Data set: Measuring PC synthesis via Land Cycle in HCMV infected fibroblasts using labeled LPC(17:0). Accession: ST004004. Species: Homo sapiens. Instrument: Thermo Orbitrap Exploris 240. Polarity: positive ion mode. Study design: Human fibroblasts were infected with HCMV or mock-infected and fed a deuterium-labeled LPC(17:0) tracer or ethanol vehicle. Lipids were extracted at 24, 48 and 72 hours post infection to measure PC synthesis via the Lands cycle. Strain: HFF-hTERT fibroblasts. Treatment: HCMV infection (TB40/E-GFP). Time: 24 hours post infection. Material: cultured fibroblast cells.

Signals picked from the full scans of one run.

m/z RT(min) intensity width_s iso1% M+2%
450.233 1.63 8.0e4 18 - -
742.544 1.63 7.8e4 21 - -
684.585 1.63 6.7e4 24 - -
1024.304 1.63 6.6e4 16 - -
732.515 1.63 6.5e4 21 - -
614.601 1.63 6.2e4 20 - -
239.089 1.63 5.9e4 13 - -
508.713 1.63 5.8e4 21 - -
808.534 1.63 5.5e4 11 - -
800.502 1.65 1.2e5 14 - -
704.643 1.65 7.9e4 14 - -
626.627 1.65 7.6e4 21 - -
744.541 1.65 7.2e4 21 - -
566.671 1.65 6.4e4 20 - -
694.614 1.65 5.7e4 22 - -
586.729 1.65 5.6e4 17 - -
431.095 1.66 7.5e4 28 - -
400.827 1.66 5.4e4 16 - -
916.419 1.66 5.4e4 15 - -
976.375 1.66 5.3e4 9 - -
273.167 1.67 3.4e5 16 14 -
331.209 1.67 2.5e5 14 17 -
475.157 1.67 1.1e5 13 - -
244.101 1.67 7.9e4 11 - -
794.467 1.67 7.3e4 27 - -
714.672 1.67 6.6e4 7 - -
363.157 1.67 6.5e4 14 - -
215.106 1.67 6.0e4 9 - -
370.259 1.67 5.9e4 9 - -
734.512 1.67 5.5e4 16 - -
624.630 1.69 6.7e4 18 - -
498.684 1.69 6.0e4 22 - -
367.269 1.70 5.4e5 27 19 -
453.175 1.70 1.9e5 28 34 -
233.078 1.70 1.8e5 17 - -
470.202 1.70 1.7e5 30 - -
752.572 1.70 1.0e5 15 - -
790.473 1.70 9.7e4 28 - -
225.110 1.70 8.9e4 20 - -
433.207 1.70 7.6e4 12 - -
702.646 1.70 6.6e4 19 - -
455.189 1.70 6.0e4 16 - -
227.125 1.70 5.6e4 16 - -
335.125 1.70 5.5e4 17 - -
686.582 1.70 5.4e4 20 - -
596.200 1.71 5.1e5 21 44 10
266.173 1.71 4.8e5 16 - -
389.251 1.71 2.8e5 12 - -
226.180 1.71 1.6e5 25 - -
216.923 1.71 1.3e5 23 - -
257.136 1.71 8.5e4 12 - -
676.553 1.71 7.7e4 12 - -
770.633 1.71 7.0e4 15 - -
257.100 1.71 6.4e4 11 - -
518.741 1.71 5.7e4 10 - -
315.178 1.71 5.7e4 10 - -
226.951 1.73 1.2e5 19 - -
252.157 1.73 1.2e5 17 - -
413.266 1.73 1.1e5 19 - -
471.214 1.73 5.9e4 10 - -
634.659 1.73 5.3e4 15 - -
762.601 1.74 8.2e4 18 - -
820.560 1.74 7.4e4 18 - -
750.575 1.74 7.2e4 17 - -
692.617 1.74 6.9e4 18 - -
520.332 1.74 6.2e4 12 - -
809.460 1.76 8.0e4 12 - -
810.531 1.76 7.7e4 26 - -
644.687 1.76 6.9e4 21 - -
217.107 1.76 5.9e4 34 - -
425.215 1.76 5.5e4 23 - -
473.144 1.77 9.4e4 29 - -
800.412 1.77 6.2e4 16 - -
282.204 1.78 1.4e5 14 - -
802.499 1.78 8.2e4 25 - -
261.110 1.80 2.9e5 11 16 -
451.230 1.80 1.2e5 12 - -
241.105 1.80 9.8e4 15 - -
440.725 1.80 7.3e4 21 - -
818.562 1.80 5.9e4 16 - -
486.363 1.81 3.0e5 26 28 -
277.177 1.81 2.4e5 12 - -
209.117 1.81 8.5e4 10 - -
392.796 1.81 6.2e4 19 - -
390.254 1.81 5.8e4 13 - -
384.296 1.82 4.1e5 25 22 34
544.405 1.82 2.8e5 24 - -
423.214 1.82 1.1e5 24 - -
267.176 1.82 7.9e4 16 - -
812.528 1.82 7.8e4 21 - -
807.463 1.82 5.9e4 33 - -
483.272 1.84 1.0e5 20 - -
792.470 1.84 9.8e4 29 - -
381.167 1.84 7.9e4 26 - -
442.228 1.84 6.0e4 21 - -
250.178 1.85 1.6e5 13 - -
435.235 1.85 1.3e5 9 - -
426.314 1.87 2.7e5 27 - -
428.322 1.87 1.1e5 24 - -
545.409 1.87 8.0e4 21 - -
